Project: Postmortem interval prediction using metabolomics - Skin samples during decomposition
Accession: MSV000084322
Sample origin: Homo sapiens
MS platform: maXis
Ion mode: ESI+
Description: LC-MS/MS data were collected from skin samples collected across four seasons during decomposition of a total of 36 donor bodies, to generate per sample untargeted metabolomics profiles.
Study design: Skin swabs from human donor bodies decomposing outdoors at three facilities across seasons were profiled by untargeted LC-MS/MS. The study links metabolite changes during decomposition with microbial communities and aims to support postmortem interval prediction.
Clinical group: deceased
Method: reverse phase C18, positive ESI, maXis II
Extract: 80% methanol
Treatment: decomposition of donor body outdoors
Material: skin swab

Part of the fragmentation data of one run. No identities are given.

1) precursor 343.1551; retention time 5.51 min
95.0905 = 48; 98.9983 = 51; 99.0852 = 66; 105.0112 = 71
105.0343 = 410; 149.0640 = 131; 154.1333 = 51; 163.0077 = 72
163.0754 = 1000; 164.0584 = 63; 164.0812 = 332; 165.0464 = 48
165.0664 = 88; 169.1444 = 50; 173.1237 = 79; 233.0722 = 142
245.2203 = 50; 269.1293 = 42; 270.1107 = 51; 276.2117 = 64
278.2359 = 65; 281.1745 = 65; 284.0211 = 41; 287.1045 = 52
298.2409 = 55; 307.1956 = 51; 341.0367 = 41; 341.2531 = 51

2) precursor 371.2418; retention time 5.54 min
93.0701 = 750; 97.0974 = 659; 111.0769 = 932; 147.0485 = 727
149.0573 = 1000; 171.1011 = 523; 201.1368 = 636; 205.1027 = 773
207.0907 = 625; 216.0275 = 602; 236.1721 = 580; 259.0934 = 443
273.1009 = 591; 281.2253 = 477; 305.2055 = 500; 323.2580 = 523
327.0732 = 511; 333.2781 = 432; 351.2098 = 352; 353.2389 = 409
355.2538 = 795; 369.1230 = 216; 369.3530 = 398

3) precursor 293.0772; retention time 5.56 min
117.0760 = 157; 131.8837 = 267; 149.0519 = 349; 160.9915 = 161
183.0290 = 212; 193.0811 = 290; 195.1412 = 231; 212.7816 = 71
236.1225 = 188; 245.1271 = 114; 249.1127 = 118; 253.1849 = 212
266.1880 = 153; 271.1150 = 388; 275.1904 = 235; 291.1821 = 118
293.0778 = 1000

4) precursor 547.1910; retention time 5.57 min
90.0654 = 38; 107.0472 = 32; 113.0963 = 22; 114.9888 = 34
149.0247 = 34; 185.1193 = 23; 228.1328 = 26; 233.0777 = 211
235.0130 = 30; 310.3492 = 35; 313.1180 = 36; 337.0512 = 68
337.1042 = 1000; 338.1121 = 184; 339.1064 = 59; 339.2496 = 64
355.2119 = 26; 356.1263 = 26; 356.1555 = 27; 363.2115 = 41
385.2007 = 23; 474.0132 = 23; 490.2015 = 37; 511.3340 = 26
544.3403 = 38; 545.1854 = 24; 545.3047 = 44; 545.3625 = 52

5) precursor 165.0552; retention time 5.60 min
105.0380 = 169; 147.0776 = 162; 147.1146 = 291; 165.0576 = 1000

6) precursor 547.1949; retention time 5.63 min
149.0450 = 21; 157.0901 = 25; 197.0132 = 19; 198.1306 = 19
207.0543 = 24; 213.0752 = 29; 233.0405 = 36; 233.0741 = 176
234.0823 = 21; 234.1111 = 20; 236.1205 = 22; 249.1346 = 21
265.1890 = 21; 317.1711 = 20; 327.1057 = 28; 335.2319 = 30
336.2378 = 21; 336.3119 = 26; 337.0238 = 44; 337.1053 = 1000
338.1061 = 189; 338.2248 = 25; 356.3079 = 23; 480.2054 = 21
545.1717 = 103; 545.2191 = 41; 545.3041 = 33; 545.3435 = 84

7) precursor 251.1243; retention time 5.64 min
187.0270 = 151; 194.1205 = 148; 209.0612 = 125; 215.0088 = 186
229.0864 = 183; 230.1895 = 99; 249.1499 = 113; 251.1270 = 1000

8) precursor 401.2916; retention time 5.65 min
147.0252 = 41; 163.0679 = 73; 178.1257 = 54; 186.9736 = 32
191.0734 = 41; 193.0514 = 42; 197.1212 = 60; 215.0210 = 44
225.1092 = 31; 231.0555 = 35; 246.1184 = 37; 283.0943 = 32
284.1529 = 35; 331.2040 = 48; 341.0692 = 48; 356.2176 = 34
363.2816 = 34; 364.2703 = 44; 367.1634 = 34; 367.2584 = 43
385.2751 = 57; 390.0703 = 49; 398.3202 = 39; 398.9169 = 39
399.0098 = 35; 399.2496 = 43; 399.3029 = 69; 401.2884 = 1000

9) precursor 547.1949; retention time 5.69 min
133.1031 = 24; 143.0764 = 28; 149.0637 = 31; 165.0713 = 31
195.1182 = 33; 233.0773 = 134; 235.1537 = 23; 247.1003 = 26
274.0697 = 29; 289.2486 = 22; 303.0461 = 28; 319.2619 = 24
323.1568 = 27; 329.1878 = 21; 333.1585 = 21; 337.0070 = 35
337.1050 = 1000; 338.0399 = 55; 338.1101 = 301; 339.1066 = 25
345.2480 = 23; 347.1486 = 29; 349.2009 = 24; 489.2893 = 24
544.3177 = 26; 545.1613 = 25; 545.2616 = 30; 545.3629 = 154

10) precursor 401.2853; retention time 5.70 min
113.0572 = 14; 113.0810 = 11; 149.0059 = 18; 149.1300 = 12
163.0685 = 25; 199.0516 = 12; 214.9928 = 9; 233.0661 = 12
236.1923 = 9; 245.0412 = 19; 247.0868 = 12; 259.1771 = 9
271.0617 = 10; 285.0695 = 8; 314.1971 = 9; 341.2381 = 11
343.1635 = 11; 345.1424 = 9; 363.1939 = 10; 371.0979 = 10
383.2255 = 15; 384.3304 = 8; 385.1890 = 16; 398.2183 = 9
398.9473 = 12; 399.2815 = 14; 399.3059 = 16; 401.2846 = 1000

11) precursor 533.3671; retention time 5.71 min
86.0693 = 42; 107.0831 = 44; 165.1159 = 35; 178.1001 = 40
189.1074 = 39; 191.0665 = 31; 217.1438 = 41; 230.0787 = 34
233.0351 = 33; 233.0786 = 36; 233.1002 = 31; 235.2192 = 35
245.1999 = 42; 273.1257 = 36; 284.1583 = 43; 296.0331 = 33
331.1670 = 36; 337.1056 = 88; 353.2440 = 40; 373.1548 = 51
399.2370 = 34; 416.9982 = 33; 493.2616 = 35; 497.2713 = 47
531.2783 = 83; 531.3347 = 74; 531.3693 = 141; 533.3637 = 1000

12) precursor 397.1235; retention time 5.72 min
133.0849 = 322; 145.0854 = 138; 155.1289 = 161; 163.0796 = 183
178.9784 = 183; 187.1445 = 209; 193.0187 = 183; 206.0047 = 170
219.0474 = 209; 230.9921 = 141; 231.0626 = 608; 232.0627 = 267
239.1546 = 180; 245.0821 = 273; 267.0449 = 158; 285.1266 = 196
295.2055 = 180; 318.0625 = 215; 338.0752 = 138; 347.2193 = 164
348.1550 = 206; 357.1073 = 141; 379.2447 = 325; 379.3066 = 1000
380.3290 = 293; 394.2755 = 174; 395.1393 = 180; 397.1211 = 209

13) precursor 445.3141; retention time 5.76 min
95.0495 = 471; 95.0898 = 412; 105.0355 = 1000; 132.1067 = 437
163.1469 = 580; 164.0692 = 656; 164.1450 = 571; 169.1035 = 403
179.0964 = 403; 197.1069 = 487; 233.0755 = 907; 234.0674 = 445
243.3090 = 555; 249.1788 = 412; 251.1244 = 781; 261.1001 = 605
277.0234 = 445; 277.0787 = 445; 284.2265 = 454; 293.1143 = 378
341.2231 = 445; 377.2601 = 437; 407.3235 = 454; 419.1820 = 386
427.3272 = 420; 429.2959 = 378; 443.1560 = 521; 443.2269 = 513

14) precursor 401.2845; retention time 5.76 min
111.1191 = 207; 127.1204 = 198; 149.0585 = 306; 187.1540 = 158
189.1327 = 118; 215.0286 = 142; 216.0244 = 152; 225.1148 = 155
244.1327 = 164; 245.1294 = 142; 251.1660 = 121; 258.0595 = 121
264.2455 = 139; 265.1161 = 93; 275.1693 = 214; 281.1029 = 102
283.0363 = 158; 296.2160 = 146; 296.2858 = 152; 299.2112 = 161
316.0565 = 121; 365.3040 = 232; 383.2442 = 127; 399.0834 = 372
399.1731 = 127; 399.2297 = 133; 399.2943 = 183; 401.2896 = 1000

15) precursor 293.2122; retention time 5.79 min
86.0912 = 173; 119.0856 = 192; 133.0603 = 124; 133.0860 = 109
151.0666 = 263; 151.0891 = 222; 152.0969 = 244; 165.1308 = 192
177.1251 = 218; 177.1553 = 211; 179.1434 = 165; 180.1369 = 147
184.1488 = 158; 208.1312 = 120; 225.0809 = 350; 235.2867 = 68
240.9496 = 207; 251.1178 = 226; 253.1300 = 162; 257.1999 = 211
258.1400 = 139; 274.1886 = 188; 275.1625 = 320; 275.2079 = 425
277.2013 = 259; 291.1703 = 308; 291.1930 = 428; 293.2150 = 1000

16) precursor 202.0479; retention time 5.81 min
159.9362 = 232; 202.0499 = 1000

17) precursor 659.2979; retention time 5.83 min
83.0435 = 34; 125.0938 = 27; 159.1953 = 29; 242.1732 = 33
262.1678 = 27; 275.1976 = 37; 289.1042 = 32; 289.1370 = 28
290.2064 = 26; 299.2023 = 34; 301.1238 = 27; 329.1698 = 27
333.1857 = 33; 337.0240 = 43; 337.0720 = 59; 337.1042 = 143
343.2394 = 26; 345.1777 = 1000; 346.1790 = 218; 359.1960 = 29
365.1294 = 59; 378.2014 = 32; 390.2094 = 29; 473.3566 = 27
518.3008 = 38; 544.2476 = 31; 657.3730 = 30; 657.4213 = 50

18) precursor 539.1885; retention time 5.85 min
97.1058 = 70; 115.0709 = 42; 177.1075 = 77; 184.1472 = 43
191.0806 = 51; 227.1345 = 100; 229.8661 = 58; 233.0728 = 49
239.1348 = 44; 245.0664 = 43; 253.1425 = 61; 265.1812 = 78
265.2152 = 68; 285.1726 = 58; 307.0714 = 43; 309.0854 = 46
319.9247 = 65; 329.1744 = 45; 337.0419 = 58; 337.0887 = 104
362.1795 = 66; 519.2974 = 48; 521.3231 = 49; 522.3437 = 47
524.1746 = 43; 536.3692 = 47; 537.2991 = 48; 539.1806 = 1000

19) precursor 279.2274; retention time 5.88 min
81.0467 = 191; 81.0667 = 125; 95.0888 = 1000; 96.0854 = 239
109.1041 = 419; 110.1062 = 188; 123.1169 = 390; 125.1325 = 202
137.1379 = 478; 141.0507 = 85; 151.1586 = 176; 156.9851 = 147
159.0494 = 206; 160.1239 = 173; 164.1503 = 129; 167.1445 = 103
173.1395 = 199; 177.1104 = 129; 195.1345 = 151; 196.1250 = 180
209.1492 = 246; 219.2129 = 103; 229.0415 = 184; 233.1262 = 158
251.2365 = 129; 261.2112 = 129; 263.2352 = 151; 277.2113 = 467

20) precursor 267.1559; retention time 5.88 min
109.0658 = 115; 109.0927 = 95; 111.1183 = 82; 121.0589 = 27
130.1202 = 84; 145.1033 = 98; 157.0946 = 45; 167.1295 = 61
173.1297 = 74; 213.0462 = 74; 218.1298 = 28; 231.1714 = 57
231.2164 = 64; 233.1181 = 68; 241.2169 = 25; 246.0514 = 103
249.1217 = 68; 249.2214 = 71; 250.2217 = 45; 251.1661 = 58
251.2063 = 71; 265.1989 = 65; 267.1529 = 1000

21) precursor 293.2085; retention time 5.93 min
139.1102 = 792; 141.1185 = 463; 163.1453 = 476; 176.1193 = 719
182.9774 = 305; 197.1178 = 463; 215.0285 = 646; 227.1946 = 866
234.9983 = 719; 238.0999 = 536; 247.1811 = 610; 275.1917 = 305
276.1761 = 1000

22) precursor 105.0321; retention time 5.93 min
105.0155 = 275; 105.0323 = 1000

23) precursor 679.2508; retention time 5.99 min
177.1165 = 12; 321.2229 = 11; 337.1031 = 943; 338.1042 = 189
339.0795 = 11; 339.1134 = 32; 365.0495 = 32; 365.1352 = 1000
366.0804 = 18; 366.1386 = 155; 367.1422 = 46; 467.2076 = 12
677.4120 = 18

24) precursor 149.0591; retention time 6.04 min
105.0326 = 176; 149.0592 = 1000

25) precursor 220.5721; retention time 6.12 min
105.0344 = 1000; 106.0274 = 75; 121.8469 = 68; 160.9465 = 157
162.0036 = 182; 163.0679 = 744; 164.0739 = 246; 191.0131 = 203
196.9572 = 238; 197.0103 = 253

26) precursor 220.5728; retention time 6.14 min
105.0059 = 148; 105.0332 = 627; 106.0386 = 173; 163.0750 = 1000
187.0694 = 118; 196.9804 = 85; 197.0124 = 167; 204.2041 = 58
212.9628 = 97; 215.0259 = 146; 217.0239 = 115

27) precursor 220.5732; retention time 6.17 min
105.0354 = 914; 160.9915 = 142; 163.0163 = 94; 163.0354 = 164
163.0765 = 1000; 163.9074 = 28; 164.0595 = 58; 164.0806 = 202
177.1168 = 64; 215.0048 = 64

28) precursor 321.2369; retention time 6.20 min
95.0837 = 42; 98.9846 = 37; 105.0701 = 46; 150.8600 = 28
153.1274 = 47; 157.8401 = 11; 177.1231 = 12; 179.0830 = 48
179.1442 = 14; 179.1732 = 25; 215.0284 = 32; 221.0544 = 27
230.0751 = 34; 239.1807 = 21; 245.1750 = 35; 245.2288 = 91
263.2276 = 67; 270.1762 = 39; 281.2432 = 55; 282.2564 = 37
303.2175 = 89; 319.2068 = 58; 321.2341 = 1000

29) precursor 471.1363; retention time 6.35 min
85.1046 = 226; 107.0867 = 283; 109.1038 = 389; 128.0651 = 230
132.0956 = 226; 161.0926 = 265; 174.0848 = 252; 175.0320 = 296
177.0944 = 252; 183.1393 = 230; 189.0891 = 274; 199.0758 = 261
201.1599 = 239; 221.1366 = 257; 223.1783 = 252; 225.1008 = 314
248.2131 = 261; 269.1684 = 230; 285.0348 = 234; 296.2342 = 226
297.1689 = 230; 317.1792 = 234; 376.2263 = 305; 423.2785 = 279
468.9297 = 261; 469.2865 = 248; 469.3537 = 682; 471.1312 = 1000

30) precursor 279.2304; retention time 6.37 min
95.0750 = 145; 95.0901 = 371; 109.1090 = 204; 111.1060 = 133
135.1102 = 139; 137.1396 = 173; 152.1231 = 210; 165.1263 = 252
165.1567 = 147; 167.0710 = 105; 167.1075 = 215; 167.1543 = 190
169.1262 = 326; 179.1890 = 170; 181.1076 = 113; 181.1862 = 159
183.1258 = 187; 189.1694 = 127; 199.1467 = 113; 209.0452 = 195
219.0971 = 122; 236.8820 = 156; 243.1692 = 113; 245.2262 = 198
261.2171 = 145; 263.2059 = 122; 263.2413 = 213; 279.2262 = 1000

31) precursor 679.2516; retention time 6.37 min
133.0901 = 30; 177.1102 = 15; 207.1029 = 10; 243.1010 = 13
247.2027 = 15; 291.2381 = 15; 292.2319 = 13; 337.0242 = 23
337.1029 = 442; 338.1072 = 99; 365.1344 = 1000; 366.0778 = 23
366.1382 = 209; 367.1353 = 30; 379.1545 = 16; 380.1426 = 17
385.1691 = 18; 661.4373 = 11; 662.4495 = 14; 677.3620 = 15
677.4481 = 62

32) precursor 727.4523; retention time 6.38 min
117.0926 = 10; 133.0858 = 22; 209.1271 = 11; 211.1294 = 16
243.1274 = 9; 245.1444 = 9; 246.1058 = 10; 247.1414 = 10
259.1117 = 14; 287.1451 = 11; 309.1755 = 12; 321.1896 = 9
337.1090 = 16; 413.1642 = 9; 413.2296 = 19; 415.2377 = 10
463.2252 = 10; 463.2551 = 12; 479.2501 = 13; 601.2697 = 13
641.3458 = 25; 642.3841 = 10; 723.4751 = 17; 724.4743 = 24
724.5275 = 13; 725.3434 = 19; 725.4188 = 15; 727.4576 = 1000

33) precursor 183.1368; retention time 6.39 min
81.0340 = 45; 95.0837 = 42; 97.0970 = 72; 113.0613 = 49
125.0487 = 58; 140.9489 = 62; 154.1578 = 63; 165.0911 = 91
165.1663 = 53; 183.1357 = 1000

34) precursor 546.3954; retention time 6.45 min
121.0582 = 201; 133.0612 = 120; 147.0729 = 106; 161.1232 = 123
163.0751 = 89; 165.0920 = 113; 177.1155 = 191; 233.0741 = 245
235.1146 = 92; 247.2042 = 109; 291.2373 = 180; 305.2457 = 98
312.2143 = 103; 317.2460 = 97; 336.1653 = 98; 337.1002 = 1000
338.1075 = 228; 353.2151 = 97; 365.1549 = 104; 371.2918 = 107
403.2431 = 100; 409.3407 = 115; 447.2856 = 110; 529.3703 = 353
530.3754 = 183; 543.3336 = 136; 544.3452 = 112; 546.3954 = 499

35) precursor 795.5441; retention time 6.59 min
133.0842 = 6; 479.2529 = 9; 791.5872 = 17; 792.5422 = 13
792.5974 = 12; 793.4771 = 6; 793.5374 = 7; 793.6248 = 12
795.5405 = 1000

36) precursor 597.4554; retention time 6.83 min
85.1031 = 57; 89.0583 = 173; 117.0885 = 68; 133.0847 = 653
175.0942 = 85; 177.1124 = 540; 178.1103 = 93; 183.2108 = 168
221.1380 = 159; 227.2332 = 69; 265.1605 = 135; 271.2289 = 72
271.2621 = 273; 272.2459 = 56; 283.1632 = 87; 309.1781 = 94
311.2541 = 407; 315.2881 = 244; 316.2937 = 58; 327.1579 = 51
371.2269 = 68; 415.2513 = 438; 416.2599 = 104; 417.2671 = 58
553.4181 = 56; 594.3625 = 53; 595.2441 = 330; 597.4481 = 1000

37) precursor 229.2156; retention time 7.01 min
91.0544 = 117; 103.0721 = 919; 107.0895 = 1000; 117.0931 = 487
127.1114 = 297; 131.1239 = 505; 145.1059 = 487; 149.0541 = 306
173.1107 = 523; 210.1579 = 351

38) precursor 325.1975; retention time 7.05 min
149.1668 = 11; 154.1036 = 11; 162.1310 = 6; 167.1488 = 13
175.1283 = 12; 182.1654 = 14; 184.2047 = 12; 186.2217 = 39
230.9548 = 10; 269.0789 = 10; 269.1439 = 11; 275.2004 = 9
291.2794 = 12; 297.2822 = 9; 305.2476 = 11; 306.2589 = 12
320.3742 = 6; 325.1968 = 1000

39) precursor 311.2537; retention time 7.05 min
121.0970 = 33; 139.0951 = 34; 145.1058 = 64; 149.1212 = 42
157.0925 = 17; 171.1365 = 30; 177.1200 = 30; 181.0727 = 8
191.1222 = 24; 199.0874 = 25; 207.8657 = 8; 237.1058 = 22
251.2457 = 13; 271.2212 = 25; 275.0193 = 24; 277.2955 = 30
287.1026 = 25; 293.2935 = 27; 293.8959 = 9; 309.1192 = 33
311.2514 = 1000

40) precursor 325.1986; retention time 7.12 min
111.0984 = 22; 121.1062 = 14; 156.9897 = 18; 167.0569 = 11
233.0266 = 12; 239.1444 = 12; 247.2348 = 31; 269.1174 = 16
270.1301 = 13; 306.2170 = 10; 307.2768 = 14; 309.2639 = 17
311.1137 = 10; 315.3471 = 6; 323.2972 = 13; 325.1970 = 1000

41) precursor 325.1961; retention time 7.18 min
93.0464 = 26; 96.0546 = 24; 97.0964 = 24; 109.0625 = 11
109.1046 = 22; 125.1387 = 26; 155.1013 = 15; 173.9662 = 17
186.2148 = 29; 194.1177 = 20; 200.1017 = 13; 237.1329 = 17
247.1438 = 20; 261.2498 = 18; 267.2690 = 18; 269.1328 = 7
291.1775 = 22; 291.2634 = 13; 303.2610 = 16; 323.2573 = 24
325.1975 = 1000

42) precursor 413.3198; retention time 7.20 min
125.9567 = 40; 131.0423 = 56; 137.1256 = 47; 147.0757 = 97
172.1204 = 55; 175.0880 = 42; 177.0690 = 55; 177.1512 = 45
186.1392 = 49; 191.1749 = 46; 211.0636 = 54; 219.1293 = 55
227.1177 = 53; 246.2350 = 55; 252.1975 = 42; 267.1211 = 52
272.1396 = 50; 273.0936 = 55; 281.2537 = 44; 289.1439 = 53
295.2330 = 65; 380.3145 = 53; 393.3354 = 80; 397.3223 = 80
411.2536 = 50; 411.2993 = 66; 411.3603 = 105; 413.3179 = 1000

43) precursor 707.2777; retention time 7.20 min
125.0013 = 30; 133.0840 = 34; 145.0489 = 25; 147.0627 = 28
169.0498 = 24; 221.1297 = 24; 227.1190 = 51; 243.0891 = 27
265.1135 = 25; 325.1961 = 41; 337.0944 = 27; 365.1346 = 1000
366.1248 = 129; 366.1424 = 137; 367.1344 = 52; 395.2256 = 107
396.2384 = 26; 425.2701 = 28; 439.3316 = 26; 445.2821 = 31
489.3340 = 46; 490.3396 = 27; 519.2353 = 27; 519.3051 = 27
529.7834 = 31; 704.4618 = 50; 705.3908 = 31; 705.4694 = 81

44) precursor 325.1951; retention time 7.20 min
91.0534 = 9; 153.0830 = 17; 155.1090 = 16; 164.0656 = 18
169.1519 = 10; 179.1453 = 11; 186.2221 = 7; 211.1838 = 8
221.2022 = 11; 242.1735 = 10; 247.2464 = 15; 267.2755 = 14
269.1277 = 20; 271.1342 = 21; 281.2827 = 10; 303.1764 = 10
306.1682 = 16; 325.1964 = 1000

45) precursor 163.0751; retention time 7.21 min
91.0545 = 160; 105.0370 = 506; 106.9631 = 88; 163.0734 = 1000

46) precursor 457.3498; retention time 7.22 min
123.1142 = 18; 127.1112 = 14; 145.1032 = 17; 157.0699 = 18
160.1250 = 16; 163.1443 = 18; 165.0980 = 15; 169.0005 = 14
171.0814 = 15; 177.1142 = 27; 184.1307 = 26; 185.1118 = 24
190.1727 = 15; 201.1654 = 15; 208.1730 = 15; 209.1238 = 21
217.0753 = 15; 235.0495 = 16; 245.1424 = 15; 269.2142 = 20
283.1726 = 23; 297.2867 = 15; 299.2392 = 19; 413.3431 = 25
421.3457 = 35; 439.3498 = 65; 455.3042 = 21; 457.3475 = 1000

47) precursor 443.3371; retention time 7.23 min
85.0418 = 50; 95.0859 = 103; 97.0986 = 66; 163.0772 = 65
169.0977 = 81; 185.1152 = 49; 191.1825 = 50; 210.1382 = 60
225.0739 = 52; 233.0702 = 68; 239.0950 = 52; 240.1899 = 54
257.2219 = 62; 271.2329 = 69; 275.2798 = 53; 333.0388 = 53
367.2917 = 70; 376.2104 = 60; 381.3614 = 50; 408.3151 = 61
423.3554 = 51; 424.3705 = 54; 425.3387 = 101; 427.3593 = 98
441.2856 = 85; 441.3346 = 58; 441.3810 = 60; 443.3335 = 1000

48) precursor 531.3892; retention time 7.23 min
115.0750 = 468; 177.0186 = 375; 187.1460 = 516; 195.0307 = 336
195.1363 = 375; 198.0974 = 570; 212.0937 = 383; 229.2088 = 351
231.1486 = 351; 233.0686 = 391; 252.1578 = 664; 253.0614 = 430
253.2192 = 398; 254.1443 = 383; 260.2005 = 375; 262.1139 = 398
269.0189 = 453; 270.0247 = 359; 279.1482 = 383; 290.2492 = 351
313.2088 = 461; 321.2329 = 508; 365.1311 = 383; 371.2492 = 445
449.3425 = 383; 463.2704 = 398; 529.2679 = 578; 529.3480 = 1000

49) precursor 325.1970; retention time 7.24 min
125.0466 = 12; 149.1346 = 7; 153.1369 = 14; 165.0876 = 14
179.0643 = 11; 186.2195 = 18; 191.1821 = 10; 211.1737 = 10
215.0042 = 9; 224.0502 = 11; 251.1301 = 9; 269.1116 = 10
269.1383 = 6; 271.2308 = 6; 273.1652 = 13; 281.2406 = 9
284.2898 = 7; 291.2782 = 8; 307.2463 = 9; 323.1496 = 9
323.2334 = 20; 325.1944 = 1000

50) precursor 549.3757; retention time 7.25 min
133.0924 = 67; 167.0587 = 52; 169.0282 = 66; 225.1826 = 54
233.0723 = 167; 234.0845 = 40; 234.9714 = 54; 239.1214 = 51
243.1280 = 37; 255.1570 = 54; 337.0700 = 128; 337.1057 = 469
338.0424 = 38; 338.0688 = 57; 338.1072 = 92; 339.0972 = 48
363.2769 = 37; 371.0292 = 37; 401.2247 = 39; 415.3583 = 51
425.2324 = 34; 532.3463 = 51; 546.3519 = 73; 546.4169 = 46
547.2271 = 34; 547.2802 = 63; 547.3589 = 136; 549.3759 = 1000

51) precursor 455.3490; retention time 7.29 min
135.0837 = 115; 135.1089 = 106; 145.0992 = 113; 159.1188 = 203
161.1364 = 187; 187.1485 = 223; 193.1650 = 116; 204.1788 = 100
213.1635 = 232; 227.1681 = 129; 247.1432 = 192; 247.1954 = 102
271.1667 = 153; 287.2518 = 118; 353.2227 = 119; 395.3688 = 537
396.3688 = 203; 403.3547 = 115; 413.3712 = 666; 414.3652 = 223
419.3211 = 127; 419.3542 = 126; 421.3156 = 231; 421.3488 = 279
439.3523 = 368; 439.4079 = 105; 453.3131 = 161; 455.3462 = 1000
